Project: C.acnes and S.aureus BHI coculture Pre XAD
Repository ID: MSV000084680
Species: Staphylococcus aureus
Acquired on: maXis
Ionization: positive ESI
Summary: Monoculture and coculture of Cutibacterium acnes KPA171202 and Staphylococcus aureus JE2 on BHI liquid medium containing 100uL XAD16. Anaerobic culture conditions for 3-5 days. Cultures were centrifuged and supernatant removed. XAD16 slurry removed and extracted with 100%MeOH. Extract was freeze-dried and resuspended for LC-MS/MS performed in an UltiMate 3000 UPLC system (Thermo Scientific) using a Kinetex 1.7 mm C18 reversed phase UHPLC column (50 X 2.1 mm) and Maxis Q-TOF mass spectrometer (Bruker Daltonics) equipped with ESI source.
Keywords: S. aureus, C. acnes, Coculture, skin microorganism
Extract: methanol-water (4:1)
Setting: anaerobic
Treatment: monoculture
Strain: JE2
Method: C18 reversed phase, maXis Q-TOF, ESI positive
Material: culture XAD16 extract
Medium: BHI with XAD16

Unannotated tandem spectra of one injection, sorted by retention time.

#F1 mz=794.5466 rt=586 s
132.101,20
439.203,11
495.266,77
496.268,20
497.280,6
551.328,100
552.331,43
553.337,11
607.391,93
608.397,53
609.400,7
663.452,78
664.460,32
665.456,8

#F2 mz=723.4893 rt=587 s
439.203,7
495.264,41
496.269,14
551.328,47
552.330,17
607.390,37
608.396,15
609.396,4
663.453,18
664.457,6
685.435,100
686.439,26

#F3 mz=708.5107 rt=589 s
244.126,12
363.167,5
367.207,5
439.205,21
440.203,6
495.265,70
496.272,22
536.247,5
551.327,100
552.331,34
553.317,5
553.354,6
607.389,65
608.397,43
663.451,53
664.457,24
665.465,9
708.505,5

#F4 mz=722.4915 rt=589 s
439.203,18
440.207,5
495.265,97
496.269,32
497.269,6
551.327,92
552.331,33
553.334,6
607.391,69
608.392,27
609.396,5
663.453,34
664.458,19
685.435,100
686.439,5

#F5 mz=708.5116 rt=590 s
182.092,5
244.129,23
383.133,6
439.201,22
440.224,4
495.263,100
496.270,30
497.264,7
497.366,4
551.331,91
552.336,29
553.326,6
607.389,63
608.394,35
609.405,5
663.451,40
664.445,14
665.482,7

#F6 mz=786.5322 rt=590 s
124.087,100
125.081,29
495.263,21
496.269,4
497.268,4
551.329,26
552.330,11
607.390,19
608.395,9
663.450,12
664.461,6

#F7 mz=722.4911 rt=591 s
439.202,18
440.207,4
495.265,88
496.270,28
497.272,5
551.328,100
552.332,36
553.336,7
607.391,73
608.393,31
609.399,6
663.454,37
664.456,18
665.458,4
685.435,99
686.439,4

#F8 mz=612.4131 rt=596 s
115.076,7
117.089,14
175.136,11
308.147,10
313.196,11
331.207,8
332.214,10
371.238,13
387.236,7
389.249,20
390.254,9
447.292,19
448.297,9
487.324,8
505.332,17
561.357,7
563.375,9
612.418,100

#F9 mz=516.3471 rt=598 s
167.071,6
173.118,4
185.147,7
197.080,6
213.065,10
221.040,5
258.123,4
272.171,5
291.070,5
347.082,4
347.137,19
403.204,100
404.206,27
411.268,5
459.262,25
495.819,8
514.180,9
516.346,53

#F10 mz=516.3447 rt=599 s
149.022,6
157.121,23
213.076,19
227.078,7
233.173,7
267.108,6
291.080,7
291.302,7
295.185,8
347.141,25
371.237,8
381.291,6
403.204,68
404.202,21
429.290,6
459.263,34
501.227,7
516.346,100

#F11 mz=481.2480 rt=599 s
114.096,6
121.101,7
163.074,6
172.123,6
185.044,6
192.976,7
204.071,8
213.059,7
216.137,8
255.160,6
351.119,6
425.192,13
433.201,9
434.201,8
435.215,6
478.308,6
479.271,8
481.247,100

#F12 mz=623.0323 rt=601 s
269.937,4
289.942,8
291.937,4
331.954,9
351.960,9
353.956,5
373.965,4
393.972,20
413.979,15
415.973,14
455.988,21
457.983,6
475.996,21
477.990,36
540.006,100
541.009,11
558.018,36
623.033,94

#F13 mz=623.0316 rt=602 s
289.943,6
290.928,5
329.959,5
331.953,11
333.952,4
351.961,9
393.971,23
413.978,14
415.972,15
455.989,17
457.983,6
475.995,21
477.990,39
478.989,5
540.007,94
541.010,12
558.018,30
623.032,100

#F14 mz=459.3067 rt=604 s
109.101,2
164.073,1
196.067,2
457.347,17
459.308,100

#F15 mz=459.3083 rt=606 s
457.351,47
459.309,100

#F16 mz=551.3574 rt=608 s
139.077,24
167.069,31
183.068,12
185.080,76
217.121,13
258.147,31
276.161,30
277.166,10
304.149,22
322.165,22
332.219,12
377.198,11
378.227,31
439.229,19
440.232,12
491.331,30
549.338,17
551.355,100

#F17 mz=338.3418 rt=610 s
119.082,5
121.100,5
194.083,6
195.086,6
224.128,100
225.131,13
279.172,4
294.175,7
336.252,31

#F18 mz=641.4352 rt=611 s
117.088,14
118.087,16
175.131,26
186.126,12
215.136,19
233.179,18
234.153,22
280.155,90
283.264,12
331.219,10
389.250,22
447.288,47
477.319,15
478.314,11
505.327,17
563.368,13
639.429,21
641.433,100

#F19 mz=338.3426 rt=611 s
97.067,4
103.051,4
110.098,5
111.121,5
119.060,4
142.124,7
150.089,4
155.089,4
193.098,5
195.081,5
224.128,100
225.130,29
230.055,5
266.142,5
293.148,6
294.168,10
336.192,8
336.253,26

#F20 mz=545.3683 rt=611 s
132.102,4
139.074,5
157.122,22
183.062,9
184.069,5
185.083,8
243.085,4
264.135,5
295.184,7
370.270,4
371.239,7
388.122,5
432.223,5
433.237,4
436.325,5
483.380,6
485.312,5
545.367,100

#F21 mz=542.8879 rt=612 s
115.076,29
156.063,22
157.122,100
183.065,21
215.161,37
233.177,29
256.265,42
258.138,57
284.299,35
295.197,21
353.237,25
370.258,37
371.242,28
429.280,21
447.291,22
482.383,60
483.386,35
540.530,49

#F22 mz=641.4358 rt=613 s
117.093,25
175.134,31
177.119,10
233.177,16
262.145,13
278.137,14
280.152,60
313.195,11
389.248,22
447.296,29
448.293,17
477.316,21
478.318,11
505.334,26
563.368,11
564.374,13
622.427,16
641.436,100

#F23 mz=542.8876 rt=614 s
99.081,25
115.076,46
132.104,47
156.062,27
157.122,100
177.090,53
183.065,45
215.161,42
240.124,30
256.269,33
258.132,37
309.202,25
370.258,56
371.235,56
429.282,71
469.311,29
482.378,41
540.541,50

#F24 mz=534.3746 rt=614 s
157.121,80
215.164,30
253.224,8
281.294,13
282.281,100
283.280,14
293.206,7
295.188,10
299.306,30
353.227,10
354.230,8
371.246,9
411.267,9
429.279,18
488.325,7
531.376,14
531.490,14
532.484,27

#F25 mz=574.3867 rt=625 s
101.097,6
157.121,12
169.046,10
197.120,7
215.164,19
223.099,7
234.134,7
241.070,12
273.164,6
313.196,12
353.236,6
371.234,9
389.248,8
429.277,11
447.294,8
465.235,7
572.025,14
574.388,100

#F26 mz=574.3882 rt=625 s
115.076,8
117.094,3
157.123,18
158.126,3
179.112,3
215.166,12
229.056,3
241.071,5
273.209,4
306.140,5
411.278,4
429.282,6
430.292,3
457.277,3
487.325,4
527.355,3
572.030,6
574.386,100

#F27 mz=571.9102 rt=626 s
99.079,11
115.074,10
117.095,6
157.122,100
158.126,14
197.080,8
215.165,15
216.175,11
233.180,8
295.192,9
296.188,8
371.235,10
429.279,12
487.319,14
545.359,8
553.874,7
568.554,10
569.570,9

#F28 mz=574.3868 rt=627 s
115.077,2
132.102,1
157.124,15
158.127,2
177.118,1
215.163,2
241.068,3
295.190,4
353.234,3
371.237,4
372.240,2
429.277,3
447.288,1
487.321,2
527.353,1
572.028,2
572.385,2
574.387,100

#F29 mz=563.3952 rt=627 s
157.122,60
215.160,11
281.297,28
282.279,55
295.184,11
299.310,30
309.329,26
310.311,51
311.317,18
327.336,32
328.343,10
371.234,16
559.532,13
560.424,27
560.521,100
561.387,20
561.465,11
561.520,41

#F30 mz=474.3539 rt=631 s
112.075,5
118.088,13
120.086,7
125.064,6
151.078,6
155.114,5
187.081,5
197.078,6
294.169,8
308.106,6
312.187,9
362.227,33
363.240,11
432.201,18
471.199,5
471.365,39
472.363,16
474.360,100

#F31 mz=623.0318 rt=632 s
289.944,9
329.959,5
331.953,11
351.959,10
353.955,5
373.961,5
393.969,28
395.965,6
413.975,17
415.972,12
455.987,23
457.983,8
475.992,24
477.989,37
540.006,100
541.008,13
558.015,39
623.031,92

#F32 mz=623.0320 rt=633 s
269.937,4
287.947,6
289.943,8
331.954,10
351.959,9
353.956,5
393.970,21
395.966,7
413.975,15
415.974,12
455.988,19
457.983,7
475.994,25
477.989,44
540.007,100
541.011,12
558.017,35
623.032,88

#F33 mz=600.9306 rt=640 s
115.077,17
123.052,10
157.121,100
176.139,10
197.113,14
211.145,10
215.162,56
273.203,22
274.206,13
282.279,13
295.190,14
353.224,12
361.193,13
371.240,22
413.258,11
431.296,11
585.409,13
599.413,15

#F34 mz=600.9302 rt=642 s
115.078,19
117.093,9
157.121,100
175.133,14
177.115,8
215.165,36
216.171,18
233.174,19
269.100,8
295.192,14
353.231,10
371.242,25
372.254,14
411.278,12
429.286,20
430.288,11
487.329,8
585.385,9

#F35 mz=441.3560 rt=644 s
133.032,5
187.154,5
193.117,6
195.031,5
219.055,6
250.191,5
281.035,5
326.072,5
379.157,5
382.156,5
397.119,5
403.281,7
441.352,100

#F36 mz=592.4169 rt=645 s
157.123,100
177.050,13
195.065,19
213.075,84
215.165,29
233.174,17
273.220,14
304.163,13
305.191,16
309.332,24
310.308,73
311.319,41
327.340,53
371.243,13
429.284,24
481.278,43
487.323,13
533.383,37

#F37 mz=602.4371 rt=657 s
109.101,5
115.075,6
122.977,5
157.122,5
166.093,5
179.077,7
227.103,5
247.123,6
308.135,5
314.163,5
370.250,7
433.232,5
488.303,11
490.312,38
505.327,5
545.378,6
600.427,24
602.434,100

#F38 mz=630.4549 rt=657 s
97.068,8
115.075,16
140.050,9
157.123,100
158.129,19
177.123,9
206.145,11
215.168,27
216.169,15
223.058,9
229.155,9
233.172,9
273.209,22
371.242,19
385.171,9
429.286,29
488.331,9
621.406,11

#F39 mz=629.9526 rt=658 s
115.078,17
117.087,15
157.122,100
158.124,13
159.136,10
175.131,12
177.120,9
206.139,10
215.164,31
233.176,21
353.226,10
371.250,14
411.269,9
429.290,13
447.297,9
469.306,10
488.325,9
603.400,11

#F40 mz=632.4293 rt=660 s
115.076,2
157.123,8
158.132,1
177.118,2
206.144,2
215.164,3
233.174,2
255.157,1
353.230,1
371.244,3
372.240,1
411.265,2
429.283,4
487.320,1
527.354,1
603.413,1
629.550,1
632.428,100

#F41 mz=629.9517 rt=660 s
99.082,13
117.092,9
157.124,100
158.126,23
175.135,10
177.115,11
206.142,12
215.165,61
233.179,16
235.166,10
295.181,13
353.225,14
371.238,32
372.246,9
411.273,14
429.281,21
469.312,13
470.326,9

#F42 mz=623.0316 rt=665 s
269.940,5
287.944,6
289.945,5
331.952,12
351.964,9
373.959,5
393.968,18
395.958,5
413.975,15
415.968,11
455.988,16
475.993,17
477.988,35
540.005,100
541.006,10
558.014,27
559.014,5
623.032,92

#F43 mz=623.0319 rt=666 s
125.991,7
289.941,9
290.925,6
311.945,6
329.960,7
331.952,13
351.960,7
393.970,17
413.977,14
415.972,17
455.985,17
457.982,7
475.993,21
477.988,26
540.006,100
541.010,10
558.018,33
623.033,87

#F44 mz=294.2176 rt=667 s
125.071,49
126.064,5
137.072,36
138.075,6
162.091,7
165.056,5
183.189,6
193.130,12
210.096,5
221.164,34
222.169,5
224.168,5
227.183,5
247.146,32
249.161,100
250.162,16
292.200,14
294.218,42

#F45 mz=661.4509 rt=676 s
132.102,6
157.122,36
158.128,7
215.165,15
233.174,9
244.130,4
245.112,4
371.239,10
429.282,10
487.319,6
489.248,4
495.272,6
505.331,4
607.385,6
621.421,4
659.472,6
659.507,5
661.448,100

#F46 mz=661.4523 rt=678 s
157.121,18
158.124,4
195.098,2
215.165,6
216.168,2
273.202,2
353.231,3
371.242,3
429.282,3
430.285,2
487.319,4
527.354,2
551.322,2
658.299,2
659.413,2
659.452,3
659.518,7
661.456,100

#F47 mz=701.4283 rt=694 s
112.056,3
181.085,5
207.181,3
296.220,4
320.239,3
371.088,3
403.111,3
420.146,3
444.305,3
490.313,3
699.204,4
701.432,100

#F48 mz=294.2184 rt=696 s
97.097,6
123.069,7
125.073,20
136.113,7
137.069,17
153.115,7
165.107,6
191.122,11
193.130,15
221.167,17
222.165,12
237.121,9
247.145,28
248.150,8
249.159,100
250.161,14
292.200,8
294.219,43

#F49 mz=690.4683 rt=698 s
115.078,9
157.123,21
175.134,6
187.094,5
215.160,5
219.026,5
229.147,5
233.175,8
371.241,9
411.277,7
429.277,9
430.276,5
436.204,6
470.321,5
487.332,6
651.029,5
687.549,5
690.469,100

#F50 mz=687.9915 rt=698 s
115.075,19
117.090,11
126.067,9
157.121,100
158.127,35
175.132,21
177.124,10
206.138,22
215.162,38
233.173,35
264.190,10
296.190,9
331.247,11
371.241,16
429.286,9
465.378,9
643.443,14
685.440,18

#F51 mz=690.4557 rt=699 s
157.119,33
175.133,3
215.160,13
234.172,4
273.193,10
353.222,4
354.224,4
371.228,4
411.255,4
429.262,6
469.296,4
487.312,4
527.343,7
546.350,4
687.385,4
687.474,3
688.456,5
690.453,100

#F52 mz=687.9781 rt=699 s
99.078,17
117.087,11
139.073,18
157.118,100
177.116,15
215.158,42
293.202,9
353.221,14
411.263,12
429.277,11
469.294,11
487.305,17
527.340,9
619.518,10
621.396,9
685.430,29
685.578,10
686.440,24

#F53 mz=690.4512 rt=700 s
115.076,55
157.087,43
157.125,100
158.103,62
215.164,53
216.134,60
233.185,54
234.192,35
353.232,48
429.308,47
469.262,35
487.279,50
545.347,43
585.345,45
663.205,38
687.451,36
687.604,52
688.374,46

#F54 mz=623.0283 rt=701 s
331.936,22
349.952,15
351.942,24
373.954,16
393.957,31
411.963,16
413.978,24
455.976,24
457.977,16
476.003,22
477.926,28
477.992,49
539.911,19
539.987,100
540.028,51
540.980,16
558.029,43
623.026,80

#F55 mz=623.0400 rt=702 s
289.988,22
309.922,18
309.986,21
311.934,17
331.946,19
351.951,32
395.964,21
395.993,23
415.956,18
415.999,20
455.974,24
475.953,18
476.004,47
477.986,52
539.983,100
540.021,98
557.980,37
621.453,39

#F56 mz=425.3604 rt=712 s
112.078,7
177.076,6
337.211,7
379.216,10
382.033,5
423.175,6
423.281,6
423.328,6
425.361,100

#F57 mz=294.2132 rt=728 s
125.073,21
134.099,8
135.098,7
136.107,8
137.071,24
147.071,6
162.087,7
165.065,8
193.132,5
221.163,43
222.165,15
237.117,6
247.141,25
248.153,5
249.159,100
250.163,11
278.246,5
294.217,16

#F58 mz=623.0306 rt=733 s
333.947,16
393.972,19
413.933,24
413.976,14
415.911,23
433.976,13
456.002,17
457.983,14
475.995,18
477.920,13
477.985,36
495.268,17
539.952,35
540.007,50
540.998,13
558.016,21
621.414,21
623.027,100

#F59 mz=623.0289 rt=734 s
325.165,11
331.961,16
351.949,12
393.969,37
413.976,21
414.965,11
416.955,12
440.187,11
455.986,27
457.963,12
475.987,14
477.987,40
495.263,14
540.006,100
541.011,15
558.021,26
621.503,11
623.029,81

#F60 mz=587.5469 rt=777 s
191.066,2
255.210,2
423.193,2
585.519,3
587.544,100

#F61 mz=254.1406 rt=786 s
107.061,40
107.084,6
108.063,7
128.110,6
131.062,13
148.088,17
154.081,8
155.072,8
171.080,9
172.085,38
172.111,11
196.083,9
212.104,11
213.113,36
214.115,9
237.111,14
239.153,7
254.143,100

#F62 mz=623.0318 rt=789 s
287.948,5
289.943,9
331.956,15
351.960,10
353.957,5
393.972,22
395.967,5
413.977,15
415.973,14
455.987,22
457.986,8
475.994,26
477.990,42
478.993,5
540.006,100
541.011,12
558.018,36
623.032,83

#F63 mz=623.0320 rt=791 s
269.937,5
287.945,5
289.942,5
331.954,13
351.960,8
353.953,5
393.971,19
395.964,6
413.975,13
415.973,15
455.986,20
457.983,5
475.994,20
477.989,38
540.006,100
541.007,11
558.017,26
623.031,93

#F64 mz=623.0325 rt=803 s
289.943,8
291.939,5
331.954,11
333.949,5
351.963,8
373.962,5
393.969,23
413.974,14
415.972,14
455.986,23
457.982,7
475.993,24
477.988,38
478.987,5
540.004,97
541.008,14
558.017,37
623.030,100

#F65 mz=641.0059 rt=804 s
417.065,29
475.998,30
495.950,24
525.124,31
602.030,100
622.031,69
641.013,41

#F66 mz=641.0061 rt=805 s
187.129,26
191.953,27
195.119,26
206.974,29
318.987,22
341.226,41
436.418,25
457.003,22
460.699,27
481.209,23
493.734,23
517.193,28
526.796,22
555.206,22
602.016,100
610.315,24
622.024,44

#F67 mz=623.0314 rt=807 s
269.936,4
287.946,5
289.943,8
290.928,5
331.954,10
351.961,9
393.970,24
413.977,15
415.972,15
455.988,21
457.982,5
475.995,21
477.991,40
478.986,5
540.007,100
541.011,12
558.018,34
623.033,97

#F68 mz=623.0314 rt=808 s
269.937,4
287.947,4
289.942,6
290.926,4
291.938,5
331.954,14
351.960,10
393.971,21
413.977,15
415.972,14
455.987,21
457.984,6
475.994,22
477.991,40
540.006,100
541.009,11
558.018,36
623.033,97

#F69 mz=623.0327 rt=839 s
289.944,7
290.929,4
331.954,12
351.961,9
353.957,5
393.971,22
395.968,5
413.977,15
415.973,13
455.986,20
457.983,7
475.993,22
477.990,41
478.990,5
540.006,100
541.011,11
558.016,34
623.032,98

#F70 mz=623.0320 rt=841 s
287.947,6
289.943,7
290.928,5
331.954,12
351.960,9
353.954,5
393.971,20
395.966,5
413.976,13
415.973,14
455.987,21
457.985,6
475.993,23
477.990,39
540.006,100
541.009,12
558.017,34
623.032,98
